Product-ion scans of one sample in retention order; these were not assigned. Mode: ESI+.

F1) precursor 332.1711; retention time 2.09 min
131.0557=1.00
202.0994=0.23
114.0272=0.18
212.0847=0.13
314.1592=0.10
173.0700=0.09
184.0773=0.06
142.0616=0.06
132.0585=0.05
155.0595=0.04
185.0712=0.04
98.0305=0.03
158.0696=0.02

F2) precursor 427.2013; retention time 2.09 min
343.1552=1.00
216.1056=0.96
150.0675=0.74
198.0942=0.36
391.1777=0.25
373.1665=0.22
182.0973=0.20
344.1605=0.20
244.0820=0.19
180.0805=0.15
265.1396=0.12
292.1073=0.12
217.1080=0.11
151.0709=0.10
166.0631=0.10
374.1688=0.09
120.0541=0.08
345.1674=0.08
392.1834=0.08
297.1481=0.07
154.0623=0.07
310.1180=0.07
409.1901=0.06
325.1436=0.06
148.0288=0.06
84.0510=0.05
245.0848=0.05
164.0846=0.04

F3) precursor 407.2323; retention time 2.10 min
230.1216=1.00
323.1855=0.81
164.0847=0.45
212.1101=0.32
371.2077=0.26
353.1974=0.22
196.1141=0.21
231.1263=0.17
324.1882=0.16
210.0925=0.14
86.0654=0.13
168.0800=0.12
389.2231=0.11
245.1689=0.11
194.0977=0.11
277.1794=0.10
258.1198=0.09
337.1919=0.07
354.1998=0.06
213.1118=0.06
372.2178=0.05
96.0151=0.05
325.1997=0.04
200.1085=0.04
112.0124=0.04
202.0996=0.04
98.0668=0.04
248.1324=0.03

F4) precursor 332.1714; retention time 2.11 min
131.0558=1.00
202.0992=0.25
114.0276=0.20
212.0843=0.13
173.0697=0.12
314.1587=0.11
142.0619=0.08
184.0772=0.05
132.0591=0.05
155.0586=0.04
98.0305=0.04
158.0697=0.04
185.0727=0.03
124.0495=0.02
113.0332=0.02

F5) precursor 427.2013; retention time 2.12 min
343.1550=1.00
216.1050=0.81
150.0671=0.68
198.0936=0.32
391.1793=0.30
180.0816=0.22
373.1663=0.21
344.1593=0.21
244.0808=0.17
182.0973=0.16
217.1089=0.14
265.1407=0.14
166.0649=0.12
292.1045=0.12
120.0539=0.12
392.1812=0.10
154.0630=0.09
409.1872=0.08
151.0698=0.07
148.0302=0.06
114.0631=0.05
275.1238=0.05
164.0839=0.05
345.1697=0.05
234.1118=0.04
199.0918=0.04
374.1674=0.04
274.0970=0.04

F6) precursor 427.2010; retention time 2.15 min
216.1049=1.00
343.1550=0.97
150.0677=0.66
198.0926=0.32
391.1774=0.31
180.0812=0.23
373.1665=0.19
344.1594=0.18
244.0808=0.17
182.0959=0.16
217.1090=0.12
292.1062=0.12
166.0643=0.11
154.0628=0.11
151.0724=0.09
265.1385=0.09
297.1459=0.08
345.1643=0.08
392.1845=0.07
409.1895=0.07
199.0962=0.05
246.0968=0.05
120.0530=0.04
181.0820=0.04
374.1730=0.04
156.0783=0.04
310.1180=0.04
148.0272=0.04

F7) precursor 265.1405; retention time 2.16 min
120.0540=1.00
72.0474=0.41
166.0641=0.23
121.0586=0.08
103.0265=0.06
136.0372=0.04
131.0231=0.04
116.0445=0.03
122.0420=0.03
105.0417=0.02

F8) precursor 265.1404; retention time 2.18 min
120.0537=1.00
72.0475=0.37
166.0632=0.19
103.0246=0.07
121.0565=0.05
136.0368=0.04
116.0420=0.04
73.0504=0.03
107.0210=0.03
130.9765=0.03

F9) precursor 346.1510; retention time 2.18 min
198.0567=1.00
131.0558=0.44
170.0595=0.39
212.0849=0.31
156.0425=0.19
128.0451=0.16
216.0690=0.14
114.0270=0.13
144.0408=0.13
199.0599=0.09
202.0985=0.08
141.0416=0.08
158.0707=0.07
328.1373=0.07
116.0427=0.06
120.0536=0.05
185.0733=0.05
142.0624=0.04
98.0303=0.04
174.0537=0.04
173.0720=0.04
100.0098=0.03
228.0802=0.03
152.0479=0.03
213.0876=0.03
86.0649=0.03
155.0938=0.02
99.0241=0.02

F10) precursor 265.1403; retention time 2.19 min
120.0537=1.00
72.0469=0.50
166.0645=0.14
121.0570=0.09
116.0423=0.06
131.0238=0.05
103.0265=0.03
122.0418=0.03
149.0358=0.03
136.0365=0.02
73.0513=0.02

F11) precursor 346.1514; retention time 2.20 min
198.0566=1.00
131.0560=0.41
170.0594=0.40
212.0843=0.35
156.0431=0.17
128.0445=0.16
114.0271=0.13
216.0678=0.12
144.0417=0.12
202.0991=0.09
185.0719=0.07
158.0702=0.06
328.1400=0.06
174.0545=0.06
199.0605=0.06
152.0477=0.05
171.0638=0.05
98.0304=0.05
173.0689=0.04
141.0412=0.04
99.0146=0.04
132.0587=0.03
86.0650=0.03
200.0622=0.02
142.0611=0.02
116.0438=0.02
213.0885=0.02
128.0094=0.02

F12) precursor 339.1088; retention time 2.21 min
121.0012=1.00
212.0741=0.46
128.0081=0.31
74.0270=0.23
122.0047=0.12
201.0677=0.11
151.0144=0.09
149.0112=0.09
140.0699=0.09
139.0167=0.07
194.0621=0.06
109.9948=0.04
156.0543=0.04
198.0694=0.04
126.0256=0.03
278.1230=0.03
321.0896=0.03
95.0226=0.03
141.0767=0.03
339.1068=0.03
116.0456=0.03
213.0729=0.03
241.0648=0.03
157.0759=0.03
122.0368=0.03
127.0125=0.02
129.0773=0.02
129.0163=0.02

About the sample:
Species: Amanita muscaria subsp. flavivolvata
Mass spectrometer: impact HD
Extract: methanol
Material: mushroom fruiting body tissue
Setting: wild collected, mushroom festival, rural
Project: Mount Pisgah Mushrooms 2019 Samples
